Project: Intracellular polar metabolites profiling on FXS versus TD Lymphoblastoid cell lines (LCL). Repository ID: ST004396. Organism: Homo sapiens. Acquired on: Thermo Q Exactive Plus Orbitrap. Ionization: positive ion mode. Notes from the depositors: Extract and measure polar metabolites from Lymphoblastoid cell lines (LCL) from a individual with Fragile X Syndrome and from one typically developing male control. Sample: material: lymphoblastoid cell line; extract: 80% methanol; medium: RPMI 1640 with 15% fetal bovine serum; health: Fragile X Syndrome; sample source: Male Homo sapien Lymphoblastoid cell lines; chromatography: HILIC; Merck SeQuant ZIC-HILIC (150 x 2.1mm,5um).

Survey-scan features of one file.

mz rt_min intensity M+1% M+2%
160.076 3.74 3.1e4 - -
123.092 3.76 7.6e4 - -
144.138 3.76 6.7e4 - -
540.447 3.76 5.8e4 - -
122.060 3.76 5.7e4 - -
147.080 3.76 5.3e4 - -
331.209 3.76 4.8e4 - -
139.087 3.76 4.7e4 - -
201.164 3.76 4.4e4 - -
195.138 3.76 4.2e4 - -
233.078 3.76 4.2e4 - -
297.242 3.76 3.8e4 - -
71.074 3.79 2.8e5 - -
104.111 3.79 2.7e5 - -
160.133 3.79 9.1e4 - -
153.139 3.79 8.2e4 - -
87.094 3.79 7.3e4 - -
232.169 3.79 6.9e4 - -
203.223 3.79 6.8e4 - -
614.483 3.79 6.3e4 - -
151.086 3.79 4.9e4 - -
225.196 3.79 4.5e4 - -
600.467 3.79 4.3e4 - -
82.066 3.79 4.3e4 - -
384.347 3.79 4.2e4 - -
168.946 3.79 4.0e4 - -
198.112 3.79 3.7e4 - -
119.126 3.81 1.5e5 - -
105.074 3.81 3.9e4 - -
135.117 3.81 3.9e4 - -
107.086 3.81 3.0e4 - -
236.073 3.84 4.1e4 - -
138.128 3.84 4.0e4 - -
167.081 3.84 3.5e4 - -
94.066 3.86 2.5e5 - -
157.079 3.86 1.3e5 - -
221.034 3.86 7.3e4 - -
206.154 3.86 5.9e4 - -
240.102 3.86 5.4e4 - -
140.143 3.86 4.0e4 - -
254.160 3.86 3.9e4 - -
550.628 3.86 3.2e4 - -
219.080 3.88 1.1e5 - -
233.915 3.88 7.3e4 - -
229.154 3.88 4.1e4 - -
234.918 3.88 4.0e4 - -
166.064 3.88 3.8e4 - -
154.086 3.88 3.6e4 - -
242.175 3.88 2.9e4 - -
206.117 3.91 5.9e4 - -
169.133 3.93 2.6e5 - -
209.102 3.93 2.2e5 - -
217.104 3.93 1.9e5 - -
149.074 3.93 1.9e5 - -
172.112 3.93 1.4e5 - -
151.061 3.93 5.3e4 - -
292.072 3.93 4.9e4 - -
86.101 3.93 4.3e4 - -
203.175 3.96 2.3e5 - -
197.165 3.96 1.1e5 - -
235.080 3.96 7.5e4 - -
164.143 3.96 6.9e4 - -
424.363 3.96 5.2e4 - -
162.128 3.96 4.4e4 - -
409.183 3.96 3.1e4 - -
353.116 3.96 2.8e4 - -
218.211 3.98 2.1e5 - -
242.113 3.98 8.8e4 - -
570.457 3.98 8.3e4 - -
156.138 3.98 8.3e4 - -
226.128 3.98 5.6e4 - -
253.179 3.98 4.9e4 - -
365.207 3.98 3.7e4 - -
101.060 3.98 3.0e4 - -
156.991 4.01 1.9e5 - -
98.072 4.01 1.3e5 - -
526.431 4.01 9.1e4 - -
166.123 4.01 8.8e4 - -
158.986 4.01 8.5e4 - -
140.082 4.01 6.7e4 - -
136.087 4.01 6.3e4 - -
141.066 4.01 5.8e4 - -
168.102 4.01 4.2e4 - -
93.070 4.01 3.6e4 - -
107.061 4.03 1.6e5 - -
193.134 4.03 1.4e5 - -
125.082 4.03 4.9e4 - -
187.180 4.03 4.6e4 - -
658.508 4.03 4.0e4 - -
103.087 4.03 4.0e4 - -
718.573 4.03 3.5e4 - -
212.149 4.05 4.6e4 - -
455.185 4.08 1.8e5 - -
306.072 4.08 7.7e4 - -
167.118 4.08 5.8e4 - -
184.169 4.08 3.6e4 - -
132.102 4.10 3.1e5 - -
86.105 4.10 4.8e4 - -
268.103 4.13 1.3e5 - -
178.107 4.13 7.6e4 - -
